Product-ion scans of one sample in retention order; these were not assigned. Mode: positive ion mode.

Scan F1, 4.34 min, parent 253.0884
strong (>30%): 59.0624 116.9682 195.0363
medium (5-30%): 134.9788 253.0895
weak (<5%): 114.9533

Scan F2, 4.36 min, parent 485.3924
strong (>30%): 59.0636 231.0753 364.9715 412.2636
medium (5-30%): 69.0694 127.0750 175.0129 176.0200 214.9908 216.9721 232.0760 291.2511 321.0200 355.2126 356.1997 356.2162 365.2789 383.2789 411.2494 411.2909 450.4499
weak (<5%): 195.0283 426.9969

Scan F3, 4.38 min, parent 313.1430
strong (>30%): 91.0556 149.0229 205.0855
medium (5-30%): 65.0400 121.0309 239.0687 313.1387
weak (<5%): 119.0901 226.9857

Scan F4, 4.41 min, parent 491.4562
strong (>30%): 491.4541
medium (5-30%): 418.3646
weak (<5%): 81.0729 113.0573 123.1159 154.0929 159.1153 195.0284 352.3192 379.1579 390.3750 400.3621 430.9999 449.2509 473.4205

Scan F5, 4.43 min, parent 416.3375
strong (>30%): 97.0645 267.2651 381.3379 399.2484 399.3353 416.3312
medium (5-30%): 57.0366 57.0717 85.1038 95.0838 101.0975 115.0779 123.1139 143.1072 155.1088 199.0712 255.2005 299.1626 325.2680 375.3489 381.3581 399.2206 399.2751 399.3098
weak (<5%): 59.0607 71.0861 83.0505 83.0865 115.0693 239.2377

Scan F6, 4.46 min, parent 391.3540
strong (>30%): 149.0229
medium (5-30%): 167.0326 279.1598 391.3500
weak (<5%): 71.0852

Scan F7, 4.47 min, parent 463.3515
strong (>30%): 59.0614 463.3536
medium (5-30%): 195.0360 298.9897 338.9999 342.0164 430.0977 446.1210
weak (<5%): 147.0593 341.0240 342.0258 361.0198 445.3792

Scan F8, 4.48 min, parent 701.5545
strong (>30%): 392.2543 701.5558
medium (5-30%): 308.1928 374.2442 390.2329 391.2426
weak (<5%): 289.1791 684.5364

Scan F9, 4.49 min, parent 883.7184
strong (>30%): 599.4368 866.6780 883.7073
medium (5-30%): 117.0886 175.1331 233.1741 291.2192 349.2614 866.7091
weak (<5%): 334.9978

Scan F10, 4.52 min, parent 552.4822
strong (>30%): 535.4576 552.4882
medium (5-30%): 177.1104 214.8971 215.0057 215.1195 283.1689 341.0112 382.3063 499.4042 499.4335 499.4567 517.4610 534.2657 535.4182
weak (<5%): 59.0608 89.0607 214.9964

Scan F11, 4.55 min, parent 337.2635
strong (>30%): 279.0928 279.1143
medium (5-30%): 59.0526 59.0629 98.9778 201.0432 201.0527 216.9533 256.9579
weak (<5%): 295.7620

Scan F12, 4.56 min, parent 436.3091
strong (>30%): 376.2869 436.3090
medium (5-30%): 374.2693 394.3005
weak (<5%): 98.9763 372.2465

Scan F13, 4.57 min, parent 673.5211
strong (>30%): 184.0719 673.5298
medium (5-30%): 336.3224 338.3391 548.0103
weak (<5%): 335.1239 475.9597 613.2500 656.5038

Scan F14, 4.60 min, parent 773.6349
strong (>30%): 436.3067 773.6414
medium (5-30%): 376.2840
weak (<5%): 394.2979

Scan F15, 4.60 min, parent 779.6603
strong (>30%): 360.3225 442.3265
medium (5-30%): 104.9939 441.2971 697.6563 779.6608
weak (<5%): 338.3397 441.9892 442.3800 442.4156 759.6868

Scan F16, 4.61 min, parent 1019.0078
strong (>30%): 344.3492 681.6843
medium (5-30%): 1019.0181
weak (<5%): 343.3470

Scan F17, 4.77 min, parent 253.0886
strong (>30%): 59.0625 116.9677 195.0355
medium (5-30%): 134.9791 253.0880
weak (<5%): 114.9521 152.9899

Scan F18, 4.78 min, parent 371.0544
strong (>30%): 116.9697 195.0370 329.0063 371.0583
medium (5-30%): 59.0599 146.8721 161.0296 184.8555 221.0048 250.9943 268.9417 353.0514 353.3328

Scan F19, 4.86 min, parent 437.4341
strong (>30%): 420.3164
medium (5-30%): 59.0626 69.0752 71.0893 85.1002 127.1496 149.0231 153.1401 256.9646 274.9690 275.1651 276.1737 293.1807 294.1747 377.3525 419.3967
weak (<5%): 57.0734 97.0776 98.0986 114.0891 128.1566 137.1353 138.1243

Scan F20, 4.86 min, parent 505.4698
strong (>30%): 432.3780 505.4672
medium (5-30%): 123.1205 403.3505 417.3788 447.3153
weak (<5%): 59.0657 366.3404 445.3823

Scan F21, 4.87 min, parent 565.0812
strong (>30%): 371.0540
medium (5-30%): 195.0367 268.9522 310.9933 329.0055 353.0513 442.8463 565.0731
weak (<5%): 396.9715 458.8991

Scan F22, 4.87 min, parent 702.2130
strong (>30%): 355.0681 371.0990 429.0878 445.1174 702.2102
medium (5-30%): 223.0628 266.9985 281.0486 297.0813 341.0178 667.1706
weak (<5%): 207.0324 268.9807 285.0083 299.0603 315.0924 359.0240 519.1343 651.1406 685.1867

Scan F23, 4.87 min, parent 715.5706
strong (>30%): 392.2550 715.5657
medium (5-30%): 308.1962 374.2394 390.2403 391.2472 521.3907 698.5447
weak (<5%): 207.1050 673.1559 698.5261

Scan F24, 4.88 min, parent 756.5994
strong (>30%): 449.2973 756.6051
medium (5-30%): 59.0625 372.1902 419.3187
weak (<5%): 69.0489 205.0850 562.5380

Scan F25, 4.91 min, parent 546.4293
strong (>30%): 308.1972 546.4279
medium (5-30%): 462.3767 528.4034
weak (<5%): 195.0342 207.1116 224.1315 444.3837 464.3609 511.3679 529.4304

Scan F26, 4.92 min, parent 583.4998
strong (>30%): 195.0340 217.0178 371.0513 389.0622 583.4937
medium (5-30%): 59.0619 116.9688 329.0059 441.2890 548.4737 565.0724 566.4622
weak (<5%): 152.9892 389.3416 405.3035 548.5216

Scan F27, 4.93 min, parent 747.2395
strong (>30%): 59.0618 59.0686 195.0391 684.9263

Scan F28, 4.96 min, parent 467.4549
strong (>30%): 59.0625 273.1675 431.3811 449.4133 450.4092 467.4615
medium (5-30%): 95.0812 100.1111 111.1134 175.0121 179.1815 180.0506 195.0361 233.0320 236.9771 259.0226 295.3018 299.0241 337.0807 346.8583 347.0226 362.9622 399.2518 404.9074 407.0060 407.0387 407.3116 408.3125 411.2594 431.4133 449.3947 450.3630
weak (<5%): 145.1003

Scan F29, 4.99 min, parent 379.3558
strong (>30%): 214.9551 217.0130 258.9480 274.9944 379.3583
medium (5-30%): 101.0577 149.0207 172.9412 214.8660 217.0262 232.9673 256.9610 256.9758 257.0083 258.9083 258.9691 276.9507 276.9683 276.9906 318.9617 319.0227 362.3068
weak (<5%): 137.1318 139.9641 155.1114 198.9561

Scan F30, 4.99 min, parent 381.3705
strong (>30%): 238.9940 260.9716 320.9995 364.3617 381.3755
medium (5-30%): 57.0723 83.0864 113.1343 154.9286 172.9403 195.0371 200.9758 232.9943 233.0061 240.9801 260.9283 260.9500 260.9990 261.0240 279.0379 321.0438 321.2133
weak (<5%): 59.0634 69.0712

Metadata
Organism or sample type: Mus musculus
Sample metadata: material: Plasma; health: diabetic; method: positive ion mode; genotype: db/db diabetic
Title: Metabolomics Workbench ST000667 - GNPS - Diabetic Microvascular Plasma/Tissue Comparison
